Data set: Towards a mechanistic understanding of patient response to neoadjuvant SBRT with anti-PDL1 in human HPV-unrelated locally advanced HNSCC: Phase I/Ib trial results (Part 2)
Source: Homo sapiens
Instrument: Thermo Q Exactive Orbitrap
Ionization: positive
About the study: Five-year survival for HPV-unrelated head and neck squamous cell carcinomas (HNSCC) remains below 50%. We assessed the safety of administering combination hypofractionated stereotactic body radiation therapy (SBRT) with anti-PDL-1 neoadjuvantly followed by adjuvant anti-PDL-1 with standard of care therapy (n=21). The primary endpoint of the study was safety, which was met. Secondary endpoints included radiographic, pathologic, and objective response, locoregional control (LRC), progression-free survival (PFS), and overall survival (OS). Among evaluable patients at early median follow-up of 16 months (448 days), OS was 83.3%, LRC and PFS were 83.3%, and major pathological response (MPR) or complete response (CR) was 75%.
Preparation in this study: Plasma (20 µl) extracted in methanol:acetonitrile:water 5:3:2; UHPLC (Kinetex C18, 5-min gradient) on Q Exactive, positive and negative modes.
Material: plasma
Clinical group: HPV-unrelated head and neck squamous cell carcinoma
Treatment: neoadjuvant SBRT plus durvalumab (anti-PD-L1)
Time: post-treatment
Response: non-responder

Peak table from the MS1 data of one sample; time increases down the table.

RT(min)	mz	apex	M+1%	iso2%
0.04	201.991	2.5e4	-	-
0.04	223.096	1.9e4	-	-
0.07	193.999	2.5e4	-	-
0.07	207.985	2.2e4	-	-
0.07	332.916	2.0e4	-	-
0.08	109.022	6.1e4	-	-
0.08	185.153	2.8e4	-	-
0.08	153.139	2.3e4	-	-
0.08	153.998	2.2e4	-	-
0.08	123.117	2.1e4	-	-
0.08	177.956	2.1e4	-	-
0.08	87.100	2.0e4	-	-
0.08	165.091	1.9e4	-	-
0.09	152.071	1.9e4	-	-
0.09	193.034	2.4e4	-	-
0.09	159.006	2.2e4	-	-
0.09	111.044	2.1e4	-	-
0.09	173.080	2.1e4	-	-
0.09	151.937	2.1e4	-	-
0.09	91.050	2.0e4	-	-
0.12	211.044	2.3e4	-	-
0.12	344.014	2.3e4	-	-
0.12	95.044	2.8e4	-	-
0.12	138.480	2.1e4	-	-
0.13	101.012	4.7e4	-	-
0.13	241.216	2.3e4	-	-
0.13	91.027	1.8e4	-	-
0.14	156.997	3.0e4	-	-
0.14	159.965	2.6e4	-	-
0.14	200.991	2.5e4	-	-
0.14	83.536	2.2e4	-	-
0.14	200.012	2.0e4	-	-
0.14	164.067	1.9e4	-	-
0.14	254.050	2.2e4	-	-
0.14	102.508	1.8e4	-	-
0.15	135.926	2.4e4	-	-
0.15	72.937	2.4e4	-	-
0.15	173.080	2.3e4	-	-
0.15	159.101	2.1e4	-	-
0.15	213.185	2.0e4	-	-
0.16	80.948	2.1e4	-	-
0.16	69.994	2.0e4	-	-
0.16	237.020	1.9e4	-	-
0.17	180.950	2.2e4	-	-
0.17	151.075	2.6e4	-	-
0.17	206.988	2.3e4	-	-
0.17	85.028	2.2e4	-	-
0.17	152.071	2.0e4	-	-
0.18	122.547	1.0e5	-	-
0.18	159.084	2.4e4	-	-
0.18	297.861	3.2e4	-	-
0.18	209.153	2.5e4	-	-
0.18	236.957	2.3e4	-	-
0.18	367.991	2.2e4	-	-
0.19	123.117	2.6e4	-	-
0.19	278.897	2.3e4	-	-
0.19	295.896	2.1e4	-	-
0.19	153.948	2.0e4	-	-
0.20	173.081	2.6e4	-	-
0.20	227.200	2.6e4	-	-
0.20	211.044	2.3e4	-	-
0.20	134.081	2.2e4	-	-
0.20	159.006	2.1e4	-	-
0.20	135.926	2.1e4	-	-
0.20	97.969	2.0e4	-	-
0.20	84.064	3.4e5	-	-
0.20	289.980	2.8e4	-	-
0.20	183.138	2.8e4	-	-
0.20	323.885	2.7e4	-	-
0.20	207.985	2.5e4	-	-
0.20	202.974	2.5e4	-	-
0.20	243.986	2.3e4	-	-
0.20	213.024	2.1e4	-	-
0.21	122.096	2.5e4	-	-
0.21	138.480	2.3e4	-	-
0.21	176.927	1.9e4	-	-
0.21	145.960	1.9e4	-	-
0.21	83.536	1.8e4	-	-
0.22	121.971	2.1e4	-	-
0.22	204.989	2.6e4	-	-
0.23	85.040	2.0e4	-	-
0.24	94.546	2.5e4	-	-
0.25	87.004	2.5e4	-	-
0.25	200.991	2.5e4	-	-
0.25	185.153	2.1e4	-	-
0.26	290.887	2.2e4	-	-
0.27	110.522	8.5e4	-	-
0.27	138.980	2.2e4	-	-
0.28	101.011	3.3e4	-	-
0.28	88.023	2.7e4	-	-
0.28	135.117	2.3e4	-	-
0.28	70.492	2.2e4	-	-
0.28	208.039	3.0e4	-	-
0.28	127.112	2.2e4	-	-
0.29	125.060	2.5e4	-	-
0.29	241.216	2.4e4	-	-
0.29	152.036	2.4e4	-	-
0.29	197.000	2.1e4	-	-
0.29	182.948	2.0e4	-	-
0.30	157.994	3.8e4	-	-
